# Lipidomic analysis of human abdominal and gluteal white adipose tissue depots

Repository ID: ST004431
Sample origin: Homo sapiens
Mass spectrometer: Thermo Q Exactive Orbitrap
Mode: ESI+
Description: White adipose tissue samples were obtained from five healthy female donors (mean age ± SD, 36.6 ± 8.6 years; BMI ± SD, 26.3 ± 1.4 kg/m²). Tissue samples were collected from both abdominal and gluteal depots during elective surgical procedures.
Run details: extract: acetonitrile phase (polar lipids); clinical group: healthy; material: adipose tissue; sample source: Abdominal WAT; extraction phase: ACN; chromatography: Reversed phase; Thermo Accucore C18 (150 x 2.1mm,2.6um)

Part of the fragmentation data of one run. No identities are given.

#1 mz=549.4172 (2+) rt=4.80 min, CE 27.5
80.0551 (4), 83.0862 (8), 85.1017 (16), 87.0447 (18), 89.0603 (100), 95.0861 (6), 96.9627 (5), 97.1018 (8), 102.0680 (3), 107.0707 (6), 117.0915 (8), 124.0809 (6), 131.0706 (6), 133.0863 (85), 146.0940 (5), 149.1175 (14), 155.0992 (5), 159.1021 (4), 177.1124 (35), 199.1256 (6), 221.1387 (7), 283.1752 (4)

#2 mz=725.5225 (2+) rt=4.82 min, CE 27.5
102.0681 (6), 111.1171 (4), 113.0603 (4), 117.0914 (12), 124.0809 (8), 131.0705 (8), 133.0862 (100), 149.1175 (6), 161.1171 (4), 177.1124 (42), 199.1252 (3), 216.9232 (4), 221.1386 (11), 232.9083 (4), 283.1756 (5), 300.8953 (6), 335.1253 (5), 385.1784 (6), 385.8724 (4), 452.4873 (4), 453.1660 (4), 453.8628 (4)

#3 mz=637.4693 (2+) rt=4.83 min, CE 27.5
89.0603 (84), 96.9641 (12), 97.1018 (7), 102.0681 (8), 107.0707 (4), 111.1173 (5), 117.0915 (9), 124.0808 (4), 131.0706 (5), 133.0862 (82), 149.1174 (11), 155.0993 (3), 175.0968 (4), 177.1124 (34), 199.1256 (4), 221.1387 (6), 337.0242 (10), 393.0869 (15), 469.1192 (7), 525.1815 (52), 581.2438 (100), 641.3007 (3)

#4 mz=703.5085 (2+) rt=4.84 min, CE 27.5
97.1017 (4), 102.0681 (8), 111.1173 (6), 113.0600 (3), 117.0914 (16), 124.0810 (4), 131.0705 (8), 133.0862 (100), 149.1175 (10), 155.0992 (3), 175.0967 (5), 177.1124 (36), 184.0738 (8), 199.1258 (4), 221.1388 (9), 226.9515 (5), 283.1752 (3), 288.9220 (5), 327.2026 (4), 367.0792 (5), 481.2919 (5), 499.0784 (4)

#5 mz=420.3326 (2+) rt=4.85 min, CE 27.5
60.0816 (22), 66.3604 (27), 80.9486 (35), 83.0862 (18), 89.0603 (39), 90.9773 (36), 95.0862 (29), 107.0860 (22), 109.1016 (19), 121.1016 (20), 123.1172 (38), 133.0863 (25), 135.1171 (100), 158.9644 (20), 164.9208 (30), 171.1379 (31), 191.1796 (47), 195.1230 (87), 216.1237 (34), 216.9229 (28), 294.8792 (25), 312.7154 (20)

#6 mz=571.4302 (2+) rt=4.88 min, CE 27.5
80.0551 (4), 85.1018 (15), 87.0448 (15), 89.0604 (93), 96.9626 (6), 97.1017 (6), 102.0682 (4), 107.0709 (6), 111.1173 (4), 113.1330 (3), 117.0915 (9), 124.0811 (8), 131.0706 (5), 133.0863 (100), 134.0894 (5), 149.1175 (13), 155.0995 (4), 164.9207 (9), 177.1124 (40), 199.1260 (4), 221.1388 (6), 513.0956 (5)

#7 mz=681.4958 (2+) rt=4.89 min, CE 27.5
96.9646 (8), 97.1018 (7), 102.0682 (3), 111.1172 (5), 117.0915 (15), 124.0811 (7), 131.0707 (8), 133.0863 (100), 149.1177 (9), 164.9208 (3), 175.0970 (3), 177.1125 (41), 184.0737 (4), 199.1256 (5), 221.1388 (6), 265.1653 (3), 283.1756 (6), 327.2023 (4)

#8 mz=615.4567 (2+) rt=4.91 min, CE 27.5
85.1019 (16), 87.0447 (18), 89.0604 (100), 96.9629 (5), 97.1018 (7), 102.0681 (6), 107.0709 (5), 111.1173 (3), 117.0916 (14), 124.0810 (6), 131.0706 (8), 133.0863 (98), 134.0898 (4), 149.1176 (17), 175.0968 (4), 177.1125 (41), 199.1257 (5), 221.1389 (8), 265.1663 (3), 283.1758 (6), 343.1319 (5)

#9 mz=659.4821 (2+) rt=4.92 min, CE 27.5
96.9621 (5), 96.9655 (3), 97.1018 (4), 102.0681 (9), 107.0707 (5), 111.1173 (6), 117.0915 (14), 123.1173 (8), 124.0810 (4), 131.0706 (6), 133.0863 (100), 149.1174 (15), 175.0971 (4), 177.1125 (35), 199.1257 (4), 221.1386 (6), 265.1654 (3), 283.2637 (5), 284.2672 (5), 327.2012 (4), 340.3215 (42), 341.3247 (47)

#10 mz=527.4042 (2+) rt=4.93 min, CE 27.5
73.0656 (5), 83.0862 (5), 85.1020 (13), 87.0447 (13), 89.0604 (100), 96.9630 (12), 97.1018 (5), 102.0682 (10), 102.0917 (3), 117.0916 (7), 124.0812 (5), 133.0863 (83), 134.0896 (6), 135.1174 (4), 146.0941 (4), 149.1176 (13), 164.9209 (22), 177.1125 (34), 221.1391 (5), 283.1759 (5), 306.8524 (5), 327.2018 (4)

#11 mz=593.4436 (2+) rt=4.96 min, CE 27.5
83.0862 (4), 85.1019 (19), 87.0448 (23), 89.0604 (100), 96.9617 (5), 96.9651 (12), 97.1017 (9), 102.0681 (12), 107.0708 (5), 111.1174 (8), 117.0915 (7), 124.0809 (10), 131.0707 (7), 133.0863 (94), 149.1177 (20), 155.0994 (5), 175.0973 (4), 177.1125 (35), 199.1257 (5), 221.1386 (8), 239.1502 (3), 327.2018 (3)

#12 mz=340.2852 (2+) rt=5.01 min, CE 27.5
58.0656 (49), 58.0672 (8), 62.0605 (10), 81.0701 (13), 84.0814 (9), 95.0861 (4), 102.0919 (14), 123.1173 (57), 124.1205 (4), 140.1436 (26), 212.1648 (17), 258.1705 (100), 259.1740 (8), 283.2637 (73), 284.2668 (6), 300.2906 (4), 340.2856 (45), 366.3373 (3), 380.2802 (14), 397.3067 (19), 540.4268 (11)

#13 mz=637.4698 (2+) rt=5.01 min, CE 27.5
89.0603 (87), 96.9621 (7), 96.9656 (7), 97.1018 (6), 102.0683 (5), 111.1174 (4), 117.0915 (14), 124.0812 (9), 131.0707 (7), 133.0863 (96), 149.1177 (18), 155.0995 (4), 175.0972 (5), 177.1125 (38), 221.1387 (9), 265.1656 (4), 283.1758 (5), 337.0244 (8), 393.0878 (11), 469.1180 (7), 525.1815 (46), 581.2440 (100)

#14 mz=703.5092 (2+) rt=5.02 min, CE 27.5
97.1018 (7), 102.0680 (4), 111.1173 (5), 117.0915 (15), 124.0810 (7), 131.0705 (8), 133.0863 (100), 134.0897 (4), 146.0940 (4), 149.1174 (8), 159.1019 (4), 161.1177 (4), 175.0968 (4), 177.1125 (41), 184.0739 (17), 199.1254 (6), 207.1420 (4), 221.1388 (8), 226.9524 (7), 288.9229 (7), 327.2021 (4), 367.0794 (9)

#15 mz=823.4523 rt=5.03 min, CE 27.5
95.0861 (4), 96.9651 (4), 243.0508 (3), 253.0593 (5), 269.0533 (4), 286.0572 (5), 387.1828 (5), 457.2088 (12), 473.2060 (100), 516.2237 (8), 524.4785 (4), 530.2398 (22), 550.4916 (6), 562.2300 (15), 692.3440 (5), 719.3648 (5), 728.0456 (4), 734.3914 (100)

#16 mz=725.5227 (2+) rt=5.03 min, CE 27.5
102.0919 (13), 113.0602 (4), 117.0915 (20), 124.0810 (4), 131.0707 (7), 133.0862 (100), 146.0939 (6), 149.1174 (5), 155.0994 (7), 161.1177 (4), 177.1125 (41), 184.1701 (7), 199.1259 (4), 221.1385 (12), 232.9078 (4), 300.8959 (10), 335.1259 (8), 340.3213 (9), 341.3251 (16), 342.3276 (9), 385.8735 (5), 625.5070 (5)

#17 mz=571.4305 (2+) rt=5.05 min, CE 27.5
80.0551 (4), 85.1018 (15), 87.0447 (17), 89.0604 (100), 90.0638 (4), 96.9629 (5), 97.1017 (5), 102.0681 (7), 107.0708 (7), 117.0915 (10), 121.1227 (4), 124.0810 (5), 131.0707 (6), 133.0863 (94), 134.0897 (3), 149.1175 (14), 155.0994 (5), 164.9207 (4), 177.1125 (37), 199.1255 (4), 221.1390 (9), 283.1752 (4)

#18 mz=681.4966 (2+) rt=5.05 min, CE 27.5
96.9650 (11), 97.1018 (10), 102.0681 (6), 111.1173 (4), 113.0603 (4), 117.0915 (18), 131.0707 (6), 133.0863 (100), 140.1437 (8), 146.0941 (6), 149.1175 (13), 155.0993 (6), 177.1125 (35), 184.0739 (5), 199.1258 (5), 221.1388 (9), 283.1756 (6), 340.3206 (9), 341.3252 (17), 342.3278 (10), 424.3257 (8), 425.3289 (7)

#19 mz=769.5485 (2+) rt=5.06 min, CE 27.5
111.1174 (5), 113.0601 (4), 117.0915 (20), 124.0811 (6), 131.0707 (10), 133.0863 (100), 146.0940 (5), 155.0993 (5), 175.0969 (7), 177.1125 (48), 199.1253 (4), 221.1387 (7), 283.1757 (4), 695.3204 (10), 736.3948 (13)

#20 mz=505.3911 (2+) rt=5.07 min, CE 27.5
71.0864 (18), 73.0656 (7), 85.1019 (20), 87.0448 (14), 89.0604 (100), 97.1018 (7), 102.0680 (8), 107.0709 (9), 124.0811 (9), 133.0863 (87), 135.1173 (8), 149.1175 (21), 163.1120 (64), 164.1154 (29), 164.9209 (26), 177.1124 (30), 219.1747 (8), 220.1778 (8), 232.9083 (35), 300.8956 (19), 379.2355 (26), 385.1795 (10)

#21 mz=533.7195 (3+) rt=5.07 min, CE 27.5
111.1169 (9), 117.0914 (11), 132.6344 (6), 133.0863 (100), 133.3913 (5), 146.0936 (8), 175.0972 (6), 177.1124 (43), 179.1072 (6), 199.1252 (7), 202.1082 (7), 216.1235 (6), 236.1717 (5), 265.1646 (8), 279.8040 (5), 283.1754 (6), 284.6846 (6), 306.8523 (16), 380.2393 (11), 448.7854 (23), 627.8091 (6), 889.8535 (5)

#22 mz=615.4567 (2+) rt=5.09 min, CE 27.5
85.1018 (13), 87.0447 (21), 89.0604 (100), 96.9632 (4), 97.1018 (7), 102.0682 (6), 107.0708 (5), 111.1173 (4), 117.0915 (13), 121.1229 (4), 124.0810 (5), 131.0706 (7), 133.0863 (94), 146.0941 (4), 149.1175 (18), 155.0992 (5), 177.1125 (34), 199.1257 (4), 221.1385 (9), 265.1647 (4), 283.1757 (5), 343.1322 (4)

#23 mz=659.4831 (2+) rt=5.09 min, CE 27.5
96.9619 (4), 96.9655 (5), 97.1018 (8), 102.0681 (6), 107.0709 (3), 111.1174 (4), 117.0915 (12), 124.0810 (8), 131.0707 (6), 133.0863 (100), 134.0894 (3), 149.1174 (13), 161.1175 (4), 175.0966 (3), 177.1125 (42), 199.1252 (7), 221.1387 (12), 283.1754 (6), 341.3240 (3)

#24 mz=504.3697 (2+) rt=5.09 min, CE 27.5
89.0604 (14), 96.9629 (5), 119.0860 (5), 133.0864 (11), 161.0965 (12), 163.1121 (100), 164.9210 (3), 177.1128 (4), 179.1073 (3), 219.1748 (17), 232.9082 (12), 300.8959 (8), 469.3535 (4)

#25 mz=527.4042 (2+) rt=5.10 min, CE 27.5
80.0552 (5), 83.0863 (5), 85.1020 (16), 87.0448 (14), 89.0604 (100), 96.9621 (5), 96.9656 (5), 97.1018 (5), 102.0681 (8), 107.0708 (10), 117.0915 (7), 124.0810 (9), 131.0709 (5), 133.0863 (93), 134.0896 (6), 149.1176 (15), 164.9208 (17), 177.1126 (33), 199.1261 (5), 221.1385 (8), 306.8528 (6), 357.1484 (5)

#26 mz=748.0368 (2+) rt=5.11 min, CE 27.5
111.1173 (5), 113.0602 (5), 117.0915 (18), 124.0811 (8), 131.0707 (9), 133.0863 (100), 134.0896 (5), 146.0940 (4), 155.0991 (4), 159.0766 (5), 163.0394 (6), 175.0969 (5), 177.1124 (41), 199.1255 (4), 219.1020 (15), 220.1053 (11), 221.1389 (9), 259.1697 (45), 260.1732 (36), 261.1758 (5), 283.1755 (4)

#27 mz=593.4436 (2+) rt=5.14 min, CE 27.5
83.0862 (5), 85.1019 (18), 87.0447 (19), 89.0604 (100), 96.9629 (8), 97.1017 (8), 102.0681 (7), 107.0708 (6), 111.1174 (4), 117.0916 (10), 124.0811 (5), 131.0705 (6), 133.0863 (91), 149.1176 (23), 155.0994 (8), 175.0968 (4), 177.1125 (39), 199.1259 (3), 203.1281 (3), 221.1391 (7), 239.1494 (3), 283.1759 (3)

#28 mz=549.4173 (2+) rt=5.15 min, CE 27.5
80.0552 (5), 83.0863 (7), 85.1019 (20), 87.0448 (17), 89.0604 (100), 91.0760 (3), 95.0862 (4), 96.9637 (9), 97.1018 (8), 102.0680 (6), 107.0706 (6), 111.1174 (5), 117.0915 (10), 124.0810 (8), 131.0707 (6), 133.0862 (89), 149.1176 (16), 155.0994 (8), 175.0970 (4), 177.1125 (32), 221.1387 (7), 379.2348 (4)

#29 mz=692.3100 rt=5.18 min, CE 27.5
83.0499 (19), 163.0157 (5), 392.9906 (5), 423.0014 (100), 483.0591 (12)

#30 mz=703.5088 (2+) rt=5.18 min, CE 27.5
97.1017 (5), 102.0681 (7), 111.1173 (6), 113.0602 (3), 117.0915 (17), 124.0811 (5), 131.0706 (10), 133.0863 (100), 149.1176 (10), 155.0992 (5), 161.1176 (4), 175.0972 (4), 177.1125 (47), 184.0736 (10), 199.1254 (6), 221.1388 (11), 265.1651 (4), 288.9223 (4), 367.0795 (6)
